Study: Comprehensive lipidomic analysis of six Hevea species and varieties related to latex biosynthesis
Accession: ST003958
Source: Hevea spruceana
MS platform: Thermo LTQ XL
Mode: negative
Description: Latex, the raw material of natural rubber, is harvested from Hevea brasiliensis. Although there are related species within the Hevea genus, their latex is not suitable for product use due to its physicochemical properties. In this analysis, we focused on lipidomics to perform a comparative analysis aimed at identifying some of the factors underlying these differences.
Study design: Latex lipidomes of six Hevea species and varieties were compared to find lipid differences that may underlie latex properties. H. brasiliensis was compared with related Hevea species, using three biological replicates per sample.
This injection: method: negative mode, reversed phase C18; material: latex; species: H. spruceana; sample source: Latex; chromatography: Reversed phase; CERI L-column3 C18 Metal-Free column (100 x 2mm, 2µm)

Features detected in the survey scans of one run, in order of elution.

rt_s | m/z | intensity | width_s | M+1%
824 | 461.4 | 3.3e3 | 15 | -
824 | 250.2 | 2.8e3 | 20 | -
824 | 428.8 | 1.6e3 | 15 | -
827 | 641.1 | 9.6e3 | 453 | -
827 | 653.5 | 4.2e3 | 13 | -
833 | 713.2 | 2.4e4 | 122 | -
837 | 713.2 | 2.3e4 | 18 | -
838 | 790.2 | 3.1e3 | 48 | -
838 | 517.1 | 2.9e3 | 14 | -
838 | 250.1 | 2.0e3 | 32 | -
842 | 443.2 | 7.3e3 | 14 | -
842 | 477.2 | 3.3e3 | 79 | -
845 | 789.2 | 4.3e3 | 20 | -
845 | 485.3 | 4.2e3 | 44 | -
847 | 660.4 | 6.4e3 | 12 | -
847 | 880.4 | 1.9e3 | 16 | -
858 | 713.2 | 2.0e4 | 10 | -
859 | 642.1 | 2.9e3 | 26 | -
861 | 519.2 | 1.9e3 | 14 | -
861 | 485.3 | 5.0e3 | 12 | -
861 | 1262.7 | 2.6e3 | 28 | -
863 | 249.1 | 1.8e4 | 77 | 16
866 | 662.5 | 2.7e4 | 14 | 43
866 | 679.5 | 8.1e3 | 14 | -
866 | 652.4 | 5.7e3 | 12 | -
866 | 697.5 | 4.3e3 | 15 | 37
870 | 619.4 | 3.6e3 | 15 | -
878 | 233.2 | 8.0e3 | 52 | -
878 | 715.2 | 3.5e3 | 194 | -
881 | 713.2 | 2.3e4 | 466 | -
887 | 642.1 | 3.4e3 | 28 | -
892 | 621.4 | 5.1e4 | 14 | 35
892 | 611.4 | 1.8e4 | 17 | 35
892 | 961.6 | 1.8e4 | 14 | 55
892 | 978.6 | 6.6e3 | 14 | -
892 | 916.6 | 5.9e3 | 11 | -
892 | 952.6 | 2.9e3 | 11 | -
909 | 1190.6 | 2.2e3 | 10 | -
911 | 881.2 | 2.7e3 | 36 | -
916 | 425.1 | 5.4e3 | 78 | -
917 | 1262.7 | 2.4e3 | 26 | -
919 | 461.3 | 2.7e3 | 19 | -
919 | 805.2 | 2.7e3 | 40 | -
922 | 485.3 | 5.4e3 | 14 | -
922 | 1146.0 | 2.5e3 | 92 | -
925 | 355.3 | 4.1e3 | 8 | -
925 | 544.1 | 2.3e3 | 29 | -
930 | 249.1 | 1.5e4 | 24 | 15
932 | 233.1 | 6.4e3 | 7 | -
933 | 881.2 | 2.9e3 | 16 | -
938 | 1190.6 | 2.2e3 | 14 | -
940 | 517.1 | 2.8e3 | 44 | -
944 | 233.2 | 7.6e3 | 136 | -
947 | 1262.7 | 3.2e3 | 54 | -
948 | 543.1 | 6.0e3 | 91 | -
949 | 831.5 | 1.1e4 | 18 | 49
955 | 857.5 | 1.9e4 | 15 | 38
958 | 642.1 | 3.3e3 | 274 | -
958 | 880.4 | 2.0e3 | 15 | -
962 | 501.1 | 1.1e4 | 54 | -
962 | 409.3 | 6.2e3 | 13 | -
962 | 485.3 | 3.8e3 | 73 | -
964 | 742.5 | 2.5e3 | 19 | -
965 | 693.4 | 2.7e3 | 25 | -
968 | 425.1 | 4.6e3 | 123 | -
976 | 594.2 | 4.3e3 | 210 | -
976 | 894.6 | 2.8e3 | 18 | -
983 | 758.5 | 1.8e4 | 16 | 38
983 | 712.5 | 1.4e4 | 16 | 54
983 | 501.1 | 1.1e4 | 59 | -
983 | 775.5 | 1.0e4 | 16 | 39
983 | 748.5 | 8.4e3 | 20 | -
983 | 1129.3 | 7.5e3 | 390 | -
987 | 791.5 | 1.6e4 | 26 | 54
987 | 1135.7 | 4.4e3 | 13 | -
987 | 826.5 | 3.8e3 | 24 | -
992 | 1119.7 | 9.2e3 | 13 | 52
992 | 685.2 | 2.6e3 | 36 | -
996 | 986.6 | 9.3e3 | 14 | -
1001 | 833.5 | 1.0e5 | 17 | -
1001 | 901.5 | 1.1e4 | 17 | 61
1001 | 835.5 | 1.0e4 | 17 | -
1001 | 790.2 | 5.1e3 | 36 | -
1001 | 250.1 | 2.5e3 | 95 | -
1007 | 763.5 | 6.6e3 | 23 | -
1010 | 695.5 | 3.3e4 | 23 | 47
1010 | 859.5 | 1.8e4 | 17 | 49
1010 | 1189.7 | 2.9e3 | 20 | 109
1014 | 1146.0 | 2.3e3 | 46 | -
1018 | 383.4 | 1.6e4 | 17 | 17
1027 | 585.3 | 2.4e4 | 17 | 37
1031 | 793.5 | 1.6e4 | 24 | 50
1031 | 767.5 | 8.6e3 | 26 | -
1031 | 768.5 | 6.8e3 | 14 | -
1031 | 880.4 | 2.2e3 | 43 | -
1035 | 882.2 | 2.0e3 | 25 | -
1039 | 1254.8 | 1.9e4 | 15 | 65
1039 | 915.6 | 9.9e3 | 19 | -
1039 | 1227.7 | 8.9e3 | 15 | -
1043 | 961.6 | 1.6e4 | 15 | 55
